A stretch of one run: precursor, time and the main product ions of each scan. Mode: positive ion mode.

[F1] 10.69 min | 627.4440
(174.0745, 6)
(175.1368, 4)
(203.0926, 7)
(380.2477, 6)
(389.2579, 7)
(409.2699, 6)
(438.2875, 5)
(467.3140, 6)
(505.3434, 6)
(542.0092, 7)
(560.0283, 7)
(563.3723, 7)
(621.4165, 6)
(623.0394, 4)
(624.0363, 100)
(625.0360, 22)

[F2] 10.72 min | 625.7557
(393.9732, 4)
(475.9958, 4)
(477.9917, 8)
(540.0091, 16)
(541.0129, 8)
(558.0200, 6)
(622.0314, 93)
(623.0352, 100)
(624.0366, 17)

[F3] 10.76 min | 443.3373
(105.0336, 5)
(389.1685, 6)
(399.2389, 5)
(441.3185, 8)
(443.3380, 100)

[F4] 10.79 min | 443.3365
(443.3370, 100)

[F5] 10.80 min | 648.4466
(186.1244, 2)
(307.1075, 2)
(337.1083, 36)
(338.1121, 6)
(409.2677, 4)
(467.3174, 3)
(467.8028, 3)
(496.3257, 3)
(505.3374, 3)
(648.4457, 100)

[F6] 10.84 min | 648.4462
(186.1245, 2)
(232.1138, 2)
(337.1071, 15)
(371.2408, 2)
(380.2521, 2)
(389.2537, 2)
(409.2778, 2)
(438.2937, 3)
(447.2894, 3)
(467.3176, 3)
(467.8094, 2)
(496.3421, 2)
(506.3398, 2)
(525.3502, 3)
(563.3810, 3)
(621.4190, 3)
(622.4261, 2)
(648.4440, 100)

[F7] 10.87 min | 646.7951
(117.0912, 63)
(174.0693, 33)
(203.0946, 46)
(261.1318, 32)
(313.2007, 35)
(337.1077, 100)
(380.2494, 42)
(389.2530, 61)
(409.2702, 68)
(438.2889, 48)
(447.2996, 87)
(467.3085, 42)
(496.3411, 49)
(505.3359, 63)
(506.3418, 41)
(563.3742, 79)
(621.4238, 82)
(622.4230, 42)

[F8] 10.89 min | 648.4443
(117.0922, 3)
(203.0950, 2)
(337.1067, 11)
(338.1126, 2)
(351.2268, 1)
(371.2431, 2)
(380.2529, 2)
(389.2523, 5)
(409.2676, 2)
(438.2943, 2)
(438.7922, 2)
(447.2942, 3)
(467.3088, 4)
(505.3383, 3)
(525.3515, 1)
(563.3789, 3)
(621.4219, 4)
(648.4457, 100)

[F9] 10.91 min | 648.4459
(174.0701, 2)
(337.1055, 12)
(338.1094, 2)
(351.2273, 2)
(371.2438, 2)
(380.2455, 3)
(389.2518, 3)
(409.2742, 4)
(438.2887, 3)
(447.2960, 3)
(467.3155, 3)
(496.3346, 2)
(505.3347, 4)
(563.3807, 2)
(564.3768, 2)
(621.4260, 2)
(622.4293, 2)
(648.4446, 100)

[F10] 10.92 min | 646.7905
(155.0779, 26)
(186.1234, 26)
(233.1725, 26)
(313.2012, 29)
(331.2101, 21)
(337.1077, 100)
(380.2504, 28)
(389.2544, 47)
(409.2682, 29)
(438.2920, 41)
(447.2995, 40)
(467.3142, 66)
(496.3355, 27)
(505.3366, 57)
(554.3808, 23)
(563.3798, 47)
(621.4174, 37)
(622.4241, 22)

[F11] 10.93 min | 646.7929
(117.0885, 21)
(155.0794, 19)
(174.0699, 20)
(186.1263, 20)
(232.1199, 17)
(337.1075, 100)
(380.2505, 25)
(380.7502, 22)
(389.2550, 32)
(409.2732, 27)
(438.2842, 24)
(447.2915, 36)
(467.3106, 26)
(496.3401, 28)
(505.3336, 35)
(563.3783, 41)
(621.4133, 33)
(622.4285, 18)

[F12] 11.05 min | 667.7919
(117.0925, 4)
(380.2500, 3)
(438.2870, 4)
(447.2698, 4)
(467.3146, 4)
(467.8146, 4)
(525.3510, 4)
(667.7930, 100)

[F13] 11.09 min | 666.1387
(117.0933, 69)
(175.1349, 48)
(371.2452, 37)
(380.7533, 39)
(389.2557, 61)
(409.2648, 66)
(429.2827, 33)
(438.2931, 59)
(447.2992, 54)
(467.3108, 54)
(496.3246, 47)
(505.3387, 68)
(563.3821, 49)
(621.4229, 80)
(663.4700, 100)
(664.4627, 34)

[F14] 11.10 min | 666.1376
(186.1243, 29)
(203.0992, 32)
(331.2146, 41)
(351.2255, 34)
(389.2526, 100)
(409.2641, 46)
(409.7714, 42)
(438.7978, 33)
(447.2930, 55)
(467.3112, 68)
(467.8126, 31)
(496.8326, 37)
(505.3364, 53)
(525.3578, 33)
(563.3846, 55)
(621.4106, 59)
(622.4194, 37)
(663.4745, 57)

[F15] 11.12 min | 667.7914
(117.0904, 2)
(203.0962, 2)
(351.2279, 2)
(371.2436, 2)
(380.2455, 2)
(389.2471, 3)
(409.2705, 3)
(438.2900, 3)
(438.7941, 3)
(447.2945, 4)
(467.3087, 3)
(496.3288, 2)
(496.8375, 2)
(505.3344, 3)
(525.3577, 2)
(563.3770, 2)
(621.4304, 3)
(667.7908, 100)

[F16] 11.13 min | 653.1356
(108.0865, 14)
(115.0759, 7)
(117.0906, 11)
(137.1065, 12)
(157.1227, 7)
(166.1283, 15)
(175.1339, 8)
(233.1728, 7)
(273.1893, 6)
(337.1043, 100)
(338.1111, 16)
(447.2908, 11)
(505.3365, 16)
(506.3462, 8)
(621.4194, 9)

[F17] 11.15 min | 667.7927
(117.0922, 2)
(175.1350, 2)
(313.1961, 3)
(351.2256, 2)
(380.2470, 4)
(389.2518, 3)
(409.2708, 3)
(409.7715, 2)
(438.2893, 3)
(438.7959, 2)
(447.2961, 5)
(467.3142, 4)
(467.8207, 2)
(496.3326, 3)
(505.3341, 3)
(563.3755, 3)
(621.4260, 4)
(667.7907, 100)

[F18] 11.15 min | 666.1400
(117.0923, 73)
(157.1036, 35)
(313.1985, 46)
(351.2265, 59)
(380.2477, 37)
(389.2531, 93)
(409.2660, 71)
(409.7668, 34)
(429.2801, 33)
(438.2878, 84)
(438.7915, 70)
(447.2950, 100)
(467.3125, 49)
(496.8314, 49)
(505.3363, 67)
(563.3732, 35)
(621.4199, 56)
(622.4325, 41)

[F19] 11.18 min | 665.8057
(117.0920, 38)
(157.1033, 43)
(157.1248, 38)
(233.1739, 47)
(313.1958, 40)
(380.2469, 39)
(389.2538, 63)
(409.2702, 69)
(438.2883, 96)
(447.2973, 100)
(467.3118, 93)
(467.8117, 42)
(496.8384, 40)
(505.3387, 86)
(525.3572, 37)
(525.8539, 47)
(563.3791, 53)
(621.4157, 88)

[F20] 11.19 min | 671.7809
(667.4632, 4)
(667.7933, 15)
(668.1268, 100)
(668.4623, 85)
(668.7938, 33)
(669.1281, 8)

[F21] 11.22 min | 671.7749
(232.1163, 4)
(563.3832, 5)
(667.7947, 11)
(668.1285, 100)
(668.4606, 71)
(668.7946, 35)
(669.1309, 14)
(669.4694, 5)

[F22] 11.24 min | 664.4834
(186.1220, 47)
(313.1999, 64)
(351.7258, 41)
(380.2520, 92)
(380.7498, 41)
(389.2551, 71)
(409.2686, 100)
(438.2893, 97)
(438.7909, 49)
(447.2953, 92)
(467.3101, 97)
(467.8123, 53)
(496.3334, 77)
(496.8339, 53)
(505.3415, 79)
(525.8479, 48)
(563.3758, 56)
(621.4211, 90)

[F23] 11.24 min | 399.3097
(115.9654, 12)
(352.6799, 15)
(353.1834, 6)
(399.3102, 100)

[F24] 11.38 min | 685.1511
(175.1360, 35)
(186.1250, 41)
(380.2512, 40)
(389.2498, 44)
(409.2702, 55)
(438.2941, 65)
(438.7946, 53)
(447.2935, 42)
(467.3101, 100)
(467.8106, 44)
(496.3323, 49)
(505.3390, 38)
(525.3580, 40)
(525.8537, 38)
(554.3665, 37)
(563.3747, 42)
(621.4200, 50)
(679.4645, 54)

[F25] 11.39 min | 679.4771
(117.0881, 12)
(175.1336, 13)
(337.1067, 58)
(338.1125, 13)
(365.1380, 100)
(366.1401, 42)
(380.2462, 17)
(389.2537, 14)
(409.2698, 10)
(438.2888, 15)
(447.2907, 16)
(467.3093, 11)
(467.8129, 19)
(505.3339, 15)
(525.8448, 10)
(563.3832, 10)
(621.4210, 15)
(677.4119, 12)

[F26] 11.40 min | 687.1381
(117.0919, 3)
(313.1999, 4)
(351.2261, 3)
(380.2467, 4)
(389.2519, 6)
(409.2652, 5)
(438.2892, 3)
(438.7954, 3)
(447.2946, 5)
(448.2953, 3)
(467.3134, 4)
(467.8102, 3)
(496.8304, 3)
(505.3303, 5)
(563.3755, 6)
(621.4209, 4)
(679.4592, 6)
(687.1382, 100)

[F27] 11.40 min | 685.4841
(117.0903, 72)
(175.1327, 45)
(233.1751, 48)
(313.2020, 67)
(380.2437, 49)
(389.2537, 100)
(409.2686, 87)
(409.7589, 38)
(438.2853, 71)
(447.2950, 89)
(467.3130, 66)
(467.8146, 38)
(496.3327, 73)
(505.3392, 74)
(554.3746, 45)
(563.3813, 51)
(621.4189, 74)
(679.4634, 73)

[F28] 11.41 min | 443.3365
(259.0304, 5)
(333.1101, 5)
(389.1710, 6)
(399.2328, 6)
(441.3173, 8)
(443.3361, 100)

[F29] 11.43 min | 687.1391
(175.1326, 3)
(186.1276, 2)
(351.2183, 2)
(371.2440, 2)
(380.2511, 4)
(389.2549, 4)
(409.2719, 4)
(409.7701, 3)
(438.2927, 4)
(447.2982, 4)
(467.3110, 7)
(496.3295, 5)
(496.8329, 2)
(505.3329, 5)
(563.3820, 6)
(621.4168, 5)
(679.4623, 6)
(687.1387, 100)

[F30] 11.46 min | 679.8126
(157.1039, 16)
(313.2007, 17)
(337.1095, 51)
(351.2311, 16)
(365.1375, 100)
(380.2455, 27)
(389.2545, 16)
(409.2670, 39)
(438.2882, 37)
(438.7907, 16)
(447.2971, 29)
(467.3097, 36)
(496.3334, 37)
(505.3409, 24)
(525.3508, 26)
(563.3731, 22)
(621.4243, 18)
(677.4146, 17)

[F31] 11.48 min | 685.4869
(117.0925, 42)
(186.1259, 39)
(380.2509, 49)
(389.2538, 81)
(409.2689, 100)
(409.7712, 50)
(438.2893, 96)
(447.2953, 70)
(467.3114, 77)
(467.8101, 39)
(496.3322, 65)
(496.8319, 44)
(505.3385, 75)
(525.3504, 40)
(525.8541, 48)
(563.3810, 54)
(621.4222, 81)
(679.4617, 77)

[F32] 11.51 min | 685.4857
(117.0941, 47)
(157.1041, 39)
(313.2005, 50)
(380.2469, 60)
(389.2546, 56)
(409.2665, 68)
(438.2872, 98)
(438.7897, 40)
(447.2937, 100)
(467.3074, 63)
(496.3330, 39)
(496.8351, 39)
(505.3406, 83)
(525.3526, 62)
(525.8494, 44)
(563.3793, 95)
(621.4199, 74)
(679.4643, 57)

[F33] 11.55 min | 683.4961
(175.1334, 49)
(186.1245, 57)
(313.1978, 49)
(366.1418, 63)
(380.2472, 63)
(389.2520, 61)
(409.2696, 63)
(409.7717, 67)
(438.2910, 100)
(438.7902, 60)
(447.2945, 87)
(467.3075, 70)
(467.8087, 52)
(496.3291, 55)
(505.3382, 82)
(525.3514, 76)
(621.4192, 49)
(680.4636, 53)

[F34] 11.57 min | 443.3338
(315.0930, 5)
(389.1749, 11)
(390.1782, 5)
(399.2281, 5)
(441.3149, 7)
(443.3372, 100)

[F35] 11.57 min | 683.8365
(117.0924, 61)
(365.1281, 56)
(366.1410, 56)
(380.2510, 72)
(389.2532, 100)
(409.2664, 70)
(438.2881, 96)
(438.7932, 55)
(447.2926, 92)
(448.3092, 47)
(467.3142, 79)
(467.8165, 69)
(496.3282, 48)
(505.3365, 96)
(525.3520, 47)
(525.8555, 50)
(621.4236, 74)
(679.4632, 69)

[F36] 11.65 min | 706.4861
(117.0947, 5)
(157.1009, 5)
(351.2188, 4)
(365.1392, 27)
(366.1413, 5)
(389.2459, 4)
(409.2776, 4)
(438.2888, 7)
(447.2897, 5)
(467.3164, 9)
(496.3315, 6)
(496.8322, 4)
(505.3308, 3)
(563.3687, 6)
(621.4144, 4)
(679.4538, 5)
(690.4749, 4)
(706.4859, 100)

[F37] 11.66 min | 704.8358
(117.0913, 14)
(233.1740, 14)
(365.1393, 100)
(380.7498, 16)
(389.2450, 18)
(409.2687, 19)
(438.2908, 22)
(447.2974, 23)
(467.3156, 39)
(467.8066, 22)
(496.3275, 17)
(505.3379, 18)
(525.3505, 14)
(525.8563, 18)
(563.3829, 15)
(583.3962, 28)
(621.4250, 23)
(679.4519, 19)

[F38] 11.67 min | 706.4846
(175.1351, 3)
(365.1378, 15)
(366.1440, 4)
(380.2430, 3)
(389.2501, 3)
(409.2668, 8)
(409.7617, 4)
(438.2882, 9)
(438.7885, 3)
(447.2982, 6)
(467.3080, 5)
(467.8175, 5)
(496.3346, 7)
(496.8344, 3)
(505.3371, 4)
(621.4199, 5)
(679.4557, 5)
(706.4848, 100)

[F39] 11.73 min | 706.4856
(117.0904, 4)
(365.1372, 11)
(380.2505, 5)
(389.2526, 5)
(409.2710, 4)
(438.2900, 5)
(438.7934, 4)
(447.2988, 5)
(467.3098, 8)
(467.8172, 4)
(496.3292, 5)
(496.8347, 4)
(505.3347, 5)
(525.3516, 5)
(563.3777, 6)
(621.4256, 6)
(679.4605, 6)
(706.4854, 100)

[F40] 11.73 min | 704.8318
(117.0921, 45)
(157.1044, 30)
(186.1280, 38)
(365.1369, 100)
(380.2476, 37)
(389.2544, 34)
(409.2708, 55)
(438.2956, 52)
(438.7916, 28)
(447.2957, 43)
(467.3080, 43)
(467.8154, 29)
(505.3418, 45)
(525.3543, 31)
(525.8531, 40)
(554.3746, 43)
(621.4283, 47)
(679.4618, 54)

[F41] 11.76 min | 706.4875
(117.0921, 4)
(186.1234, 5)
(351.2237, 3)
(365.1390, 8)
(380.2474, 4)
(409.2683, 5)
(438.2902, 5)
(447.2917, 4)
(467.3096, 5)
(496.3326, 5)
(496.8326, 3)
(505.3373, 5)
(525.3530, 4)
(563.3765, 3)
(621.4253, 4)
(622.4265, 3)
(679.4606, 5)
(706.4850, 100)

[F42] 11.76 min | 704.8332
(117.0917, 57)
(351.2289, 39)
(365.1357, 100)
(371.2405, 43)
(380.2474, 46)
(389.2518, 48)
(409.2676, 66)
(409.7701, 51)
(438.2920, 88)
(447.2945, 64)
(467.3070, 74)
(496.3320, 78)
(496.8297, 43)
(505.3362, 68)
(525.3523, 56)
(563.3788, 58)
(621.4193, 52)
(679.4678, 81)

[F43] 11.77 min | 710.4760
(365.1372, 18)
(366.1443, 6)
(706.1526, 4)
(706.4848, 18)
(706.8179, 100)
(707.1543, 74)
(707.4908, 35)
(707.8239, 11)
(708.1656, 6)

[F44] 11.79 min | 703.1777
(186.1238, 45)
(365.1403, 43)
(380.2496, 71)
(389.2547, 40)
(409.2713, 70)
(409.7707, 45)
(438.2860, 100)
(447.2918, 67)
(467.3123, 85)
(467.8124, 58)
(496.3321, 67)
(505.3378, 69)
(525.3528, 51)
(554.3756, 39)
(563.3787, 67)
(583.3964, 47)
(621.4233, 61)
(679.4640, 80)

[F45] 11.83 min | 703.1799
(351.2261, 47)
(365.1390, 99)
(380.2465, 59)
(389.2513, 49)
(409.2678, 100)
(438.2905, 99)
(438.7957, 52)
(447.2930, 72)
(467.3124, 78)
(467.8113, 62)
(496.3322, 69)
(505.3376, 62)
(525.3497, 56)
(554.3713, 45)
(563.3817, 60)
(583.3940, 49)
(621.4192, 62)
(679.4647, 70)

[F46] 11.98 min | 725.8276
(409.2825, 6)
(429.2836, 7)
(525.3539, 7)
(621.4315, 6)
(724.2580, 7)
(725.8297, 100)

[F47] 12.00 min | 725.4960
(438.2938, 9)
(438.7834, 9)
(563.3788, 6)
(621.4200, 8)
(725.4959, 100)

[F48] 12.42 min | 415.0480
(105.0341, 37)
(149.0597, 100)
(150.0638, 10)
(150.9835, 13)
(168.9938, 6)
(195.0111, 8)
(212.9852, 14)
(238.9994, 21)
(265.0158, 8)
(283.0265, 30)
(284.0305, 5)

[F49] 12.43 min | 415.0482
(105.0340, 33)
(149.0604, 100)
(150.0630, 8)
(150.9846, 15)
(168.9944, 5)
(195.0106, 12)
(212.9852, 12)
(238.9998, 19)
(283.0255, 20)
(284.0308, 4)

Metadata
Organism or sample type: Homo sapiens
Instrument: maXis
Preparation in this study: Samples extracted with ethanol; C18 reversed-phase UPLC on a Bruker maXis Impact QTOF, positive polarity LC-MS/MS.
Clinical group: healthy late preterm infant
Material: skin swab
Method: C18 RP-UPLC maXis Impact positive mode
Repository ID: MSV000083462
